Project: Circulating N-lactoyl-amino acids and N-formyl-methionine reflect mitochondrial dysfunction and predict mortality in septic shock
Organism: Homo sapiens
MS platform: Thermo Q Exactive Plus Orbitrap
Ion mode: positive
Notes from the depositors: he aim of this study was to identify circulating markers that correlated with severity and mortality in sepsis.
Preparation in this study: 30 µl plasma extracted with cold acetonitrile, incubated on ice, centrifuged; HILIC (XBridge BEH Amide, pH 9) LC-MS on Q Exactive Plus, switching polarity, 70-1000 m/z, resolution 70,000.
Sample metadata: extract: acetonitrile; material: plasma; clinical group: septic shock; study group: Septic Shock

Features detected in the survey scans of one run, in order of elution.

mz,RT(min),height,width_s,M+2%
720.551,1.60,1.9e5,5,-
197.128,1.60,1.8e5,6,-
279.232,1.60,1.7e5,8,-
297.242,1.60,1.1e5,7,-
472.217,1.62,1.8e6,4,-
207.149,1.62,1.6e6,5,-
425.345,1.62,1.4e6,4,-
151.099,1.62,1.4e6,6,-
774.563,1.62,1.3e6,5,-
199.108,1.62,1.3e6,5,-
731.605,1.62,1.2e6,5,-
666.427,1.62,1.2e6,5,-
428.374,1.62,1.1e6,4,-
214.053,1.62,1.1e6,9,-
689.559,1.62,1.0e6,5,-
785.647,1.62,9.8e5,5,-
396.311,1.62,9.6e5,4,-
270.191,1.62,9.3e5,5,-
904.589,1.62,8.5e5,5,-
341.217,1.62,8.0e5,4,-
342.230,1.62,7.8e5,4,-
673.528,1.62,6.7e5,4,-
809.648,1.62,6.5e5,5,-
422.326,1.62,6.3e5,4,-
199.144,1.62,6.1e5,5,-
322.095,1.62,6.0e5,5,-
441.093,1.62,5.4e5,4,-
757.621,1.62,5.3e5,6,-
338.181,1.62,5.3e5,4,-
627.535,1.62,4.8e5,5,-
469.110,1.62,4.2e5,5,-
807.634,1.62,4.1e5,5,-
304.300,1.62,3.4e5,4,-
430.243,1.62,3.3e5,4,-
799.668,1.62,2.9e5,6,-
448.342,1.62,2.8e5,5,-
442.210,1.62,2.6e5,5,-
728.580,1.62,2.6e5,4,-
717.590,1.62,2.3e5,7,-
86.096,1.62,2.2e5,7,-
